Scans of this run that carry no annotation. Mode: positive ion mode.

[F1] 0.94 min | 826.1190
188.0703;250,189.0724;42,203.0529;184,205.0707;34,205.0974;154,206.0995;24,622.0286;999,623.0316;166,644.0106;59

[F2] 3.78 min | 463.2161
129.1026;27,303.0507;999,304.0550;128,463.2152;245

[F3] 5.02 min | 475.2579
225.0799;202,243.0904;745,244.0918;72,245.1048;50,247.0854;29,257.1083;40,261.1013;999,262.1035;145,263.1135;112,275.1176;277,276.1215;63,293.1286;64,411.2055;284,412.2076;38

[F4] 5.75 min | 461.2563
137.0596;999,138.0633;79,194.0594;85,211.0267;34,214.0756;145,233.0486;126,235.0988;44,244.1038;56,251.0597;517,252.0628;79,264.1182;54,269.0697;454,270.0736;62,287.0793;36,309.1025;32,314.1649;158,314.6651;57,333.1408;27

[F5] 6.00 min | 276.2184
105.0691;14,123.0664;36,149.0240;18,149.0803;59,150.0927;19,162.0755;23,163.0820;25,164.0551;23,164.0939;37,176.0921;124,177.1019;145,178.1053;20,190.1087;31,276.2180;999

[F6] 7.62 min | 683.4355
683.4340;999

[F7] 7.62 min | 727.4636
184.0743;167,727.4626;999

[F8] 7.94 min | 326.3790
186.2230;182,326.3780;999

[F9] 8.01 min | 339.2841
147.0435;120,159.0429;58,175.0366;41,184.0721;184,203.0339;999,204.0383;139,205.0398;34

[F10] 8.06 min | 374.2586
81.0714;64,95.0874;84,109.1031;61,112.0296;132,119.0861;54,131.0020;165,133.1006;56,149.0117;254,161.1315;66,167.0260;78,197.1188;98,223.0478;101,243.1518;50,319.1942;125,320.1992;43,337.2044;999,338.2096;75,355.2155;82

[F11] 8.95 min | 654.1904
494.1532;109,495.1591;47,496.1481;50,520.1330;101,521.1346;47,522.1362;50,523.1362;32,537.1691;26,594.1693;999,595.1736;393,596.1688;450,597.1699;121,654.1850;62

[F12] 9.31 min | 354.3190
86.0990;44,98.9847;34,117.0731;24,124.9998;152,184.0732;999,185.0767;82,236.2352;33,264.2681;714,265.2748;133

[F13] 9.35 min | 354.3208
61.0132;30,82.0668;21,86.0996;70,87.1002;21,99.0621;22,104.1078;25,125.0000;271,184.0733;999,185.0764;75,236.2396;40,256.2637;44,264.2685;693,265.2715;162

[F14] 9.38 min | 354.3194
82.0667;26,86.0981;62,124.9998;165,184.0736;999,185.0773;52,236.2367;22,256.2610;29,264.2692;614,265.2712;72

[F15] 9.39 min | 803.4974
184.0737;999,185.0778;38,264.2651;41,265.2615;28,265.9893;45,266.9950;122,267.9974;32,282.0040;44,283.9994;531,284.9940;65,502.5020;114,520.5119;108,521.5095;29,529.2479;39,633.5095;119,634.5106;40,722.3817;25,723.3950;23

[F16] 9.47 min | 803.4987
125.0020;30,146.9802;30,184.0737;999,185.0738;52,264.2688;34,265.2804;24,265.9850;45,266.9959;71,282.0015;32,283.9988;353,285.0034;65,502.4929;74,520.5096;101,521.5100;45,529.2493;25,633.5005;122,634.5049;63,767.4802;24

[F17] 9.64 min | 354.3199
125.0004;205,184.0728;999,264.2691;714,265.2709;117

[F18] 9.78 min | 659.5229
155.1384;60,184.0739;202,264.2693;56,355.2862;144,377.2662;58,437.3641;50,465.3996;94,467.4087;56,493.4217;71,515.4077;61,659.5225;999

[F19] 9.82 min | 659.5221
184.0744;221,264.2685;45,355.2841;127,459.3427;50,465.3956;73,487.3654;52,493.4279;95,659.5220;999

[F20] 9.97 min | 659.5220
155.1439;50,184.0743;114,355.2836;118,356.2889;49,377.2646;112,383.3232;27,409.3334;33,437.3606;35,465.3928;45,466.3987;32,487.3772;39,493.4184;29,515.4078;30,521.4629;31,659.5230;999

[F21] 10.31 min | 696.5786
95.0871;85,109.1025;63,184.0731;127,265.2571;69,306.2807;60,337.2748;999,338.2818;95,339.2914;124,355.2869;310,356.2901;85,364.2617;115,383.3152;91,409.3317;76,437.3619;130,521.4545;186,559.5092;101,601.5181;60,603.5468;86

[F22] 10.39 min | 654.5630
355.2846;999,381.3009;301,409.3336;462,411.3547;193,437.3648;426,521.4556;924,522.4838;177,543.4454;222

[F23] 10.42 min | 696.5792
95.0854;55,184.0727;139,264.2687;85,266.2862;73,279.2687;114,306.2813;57,337.2753;999,338.2776;149,355.2869;254,364.2628;93,381.3020;94,409.3334;54,411.3482;69,437.3633;69,521.4583;130,522.4612;80,559.5085;116,633.5041;67

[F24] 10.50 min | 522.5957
381.3269;54,522.6000;999

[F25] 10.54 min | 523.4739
83.0863;354,381.3327;497,523.4725;999

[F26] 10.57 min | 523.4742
95.0855;203,109.1051;186,381.3337;188,523.4725;999

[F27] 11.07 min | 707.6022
184.0730;84,265.2546;41,407.3168;209,408.3228;37,409.3311;176,410.3380;42,429.2994;70,431.3178;45,601.5282;93,602.5173;37,623.4877;29,705.4702;24,705.5703;69,707.6059;999

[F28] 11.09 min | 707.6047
184.0719;139,265.2532;46,381.3076;44,407.3156;170,408.3214;65,409.3330;243,410.3368;47,411.3447;61,429.2984;88,431.3122;61,573.4898;43,601.5198;151,623.5050;89,705.5698;160,707.6047;999

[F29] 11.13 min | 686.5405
383.3168;330,384.3221;384,385.3304;190,386.3420;385,387.3466;186,407.3138;158,429.2974;161,575.5081;276,576.5097;137,597.4812;131,667.6027;137,686.5419;999

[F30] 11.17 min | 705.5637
155.0659;105,184.0744;505,239.2383;62,355.2851;77,407.3144;135,408.3325;55,409.3260;115,449.3250;64,551.5043;97,552.5060;68,573.4878;99,577.5305;81,601.5167;84,703.5444;88,705.5637;999

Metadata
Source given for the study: food metagenome
Mass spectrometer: maXis
Extract: ethanol-water
Method: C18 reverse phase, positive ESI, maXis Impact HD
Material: beverage
Data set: GFOP - Food - Plate1-26;28
Repository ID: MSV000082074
